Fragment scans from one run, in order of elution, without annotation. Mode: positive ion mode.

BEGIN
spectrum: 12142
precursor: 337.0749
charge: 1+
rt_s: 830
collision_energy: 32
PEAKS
(84.959,10)
(89.967,9)
(127.037,11)
(192.080,9)
(201.866,15)
(202.873,39)
(203.875,10)
(208.883,33)
(218.867,95)
(220.885,70)
(230.869,15)
(242.906,12)
(258.863,17)
(287.134,32)
(290.960,28)
(291.106,15)
(305.145,47)
(308.899,17)
(308.972,26)
(322.917,25)
(323.153,14)
(337.075,999)
END

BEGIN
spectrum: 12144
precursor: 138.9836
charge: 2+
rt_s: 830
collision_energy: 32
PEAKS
(62.099,986)
(100.463,912)
(115.910,999)
END

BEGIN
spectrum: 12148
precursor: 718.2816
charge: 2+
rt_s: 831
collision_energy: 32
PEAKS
(109.028,191)
(124.016,212)
(126.056,165)
(127.040,210)
(142.026,246)
(144.066,313)
(152.071,172)
(162.076,999)
(184.039,176)
(243.026,258)
(250.049,175)
(268.058,376)
(286.069,982)
(346.089,131)
(404.097,177)
(447.138,355)
(487.618,303)
(509.132,392)
(528.082,241)
(571.134,376)
(689.154,218)
(732.194,265)
END

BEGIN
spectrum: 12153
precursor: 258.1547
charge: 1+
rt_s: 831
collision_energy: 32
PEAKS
(58.066,210)
(80.948,234)
(84.960,433)
(87.112,107)
(127.955,130)
(132.013,122)
(145.967,348)
(146.975,148)
(163.978,157)
(166.929,222)
(182.004,152)
(200.015,390)
(211.964,172)
(212.947,332)
(218.869,147)
(219.878,132)
(227.953,126)
(230.022,130)
(230.957,178)
(243.936,356)
(245.054,198)
(258.154,999)
END

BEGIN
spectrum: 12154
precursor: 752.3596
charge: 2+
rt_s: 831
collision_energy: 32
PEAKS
(308.812,182)
(397.904,252)
(439.912,659)
(596.901,268)
(598.887,999)
(599.894,328)
(757.866,243)
END

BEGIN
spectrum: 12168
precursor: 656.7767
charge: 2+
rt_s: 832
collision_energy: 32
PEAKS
(98.985,105)
(109.028,158)
(110.060,89)
(124.016,211)
(126.055,67)
(127.039,132)
(142.026,192)
(144.066,149)
(152.071,87)
(162.077,787)
(208.037,165)
(225.016,100)
(228.087,67)
(243.026,299)
(250.047,78)
(268.058,387)
(286.069,999)
(404.094,187)
(447.138,858)
(448.126,445)
(609.196,119)
(865.430,102)
END

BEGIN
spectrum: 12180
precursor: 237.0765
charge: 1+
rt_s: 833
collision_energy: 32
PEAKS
(73.046,136)
(80.947,126)
(84.959,192)
(99.080,215)
(107.051,111)
(149.058,124)
(175.967,86)
(179.917,130)
(179.964,103)
(180.928,91)
(180.963,108)
(195.912,88)
(196.920,157)
(197.927,249)
(205.989,168)
(208.030,109)
(208.069,246)
(219.232,78)
(223.946,110)
(224.063,999)
(224.963,164)
(226.078,110)
END

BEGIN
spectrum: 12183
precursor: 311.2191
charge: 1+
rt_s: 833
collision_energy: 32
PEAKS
(80.948,25)
(84.959,34)
(95.086,10)
(96.938,13)
(146.976,9)
(152.928,11)
(190.871,11)
(218.868,15)
(225.042,23)
(237.114,10)
(293.212,27)
(293.978,10)
(296.912,18)
(311.219,999)
END

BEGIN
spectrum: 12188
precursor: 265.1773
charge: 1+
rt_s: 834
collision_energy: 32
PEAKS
(80.948,298)
(81.071,231)
(83.085,311)
(84.960,791)
(95.086,326)
(96.938,471)
(128.965,292)
(146.975,854)
(176.903,287)
(188.967,378)
(202.985,881)
(208.883,342)
(220.950,309)
(220.997,999)
(224.879,384)
(227.950,714)
(232.939,303)
(232.995,549)
(234.959,478)
(236.953,331)
(237.911,355)
(251.006,571)
END

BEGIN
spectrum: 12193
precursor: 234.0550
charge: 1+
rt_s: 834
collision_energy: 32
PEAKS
(55.935,315)
(72.937,267)
(84.960,388)
(90.948,313)
(102.948,221)
(116.963,129)
(128.965,149)
(132.959,197)
(142.980,182)
(143.988,146)
(145.049,978)
(156.042,206)
(158.975,157)
(165.992,140)
(172.990,180)
(173.050,236)
(174.052,563)
(192.064,180)
(201.048,133)
(202.049,999)
(206.928,154)
(220.028,195)
END

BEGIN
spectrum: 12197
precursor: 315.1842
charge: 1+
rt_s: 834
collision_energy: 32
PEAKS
(80.947,292)
(84.959,809)
(119.987,166)
(241.152,189)
(255.129,529)
(279.165,212)
(283.045,251)
(283.126,384)
(285.019,194)
(297.178,345)
(301.060,999)
END

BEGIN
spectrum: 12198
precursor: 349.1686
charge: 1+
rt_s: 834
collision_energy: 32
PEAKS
(80.947,130)
(84.959,473)
(200.877,122)
(225.060,126)
(272.979,490)
(302.943,165)
(317.139,265)
(335.154,999)
END

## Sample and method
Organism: Homo sapiens
Instrument: Thermo Q Exactive HF-X Orbitrap
Sample: material: seminal plasma; birth outcome: Live birth; clinical group: low semen quality; seminal quality: LSQ; chromatography: Reversed phase; Acquity UPLC HSS T3 C18 (100 x 2.1mm, 1.8um)
Dataset: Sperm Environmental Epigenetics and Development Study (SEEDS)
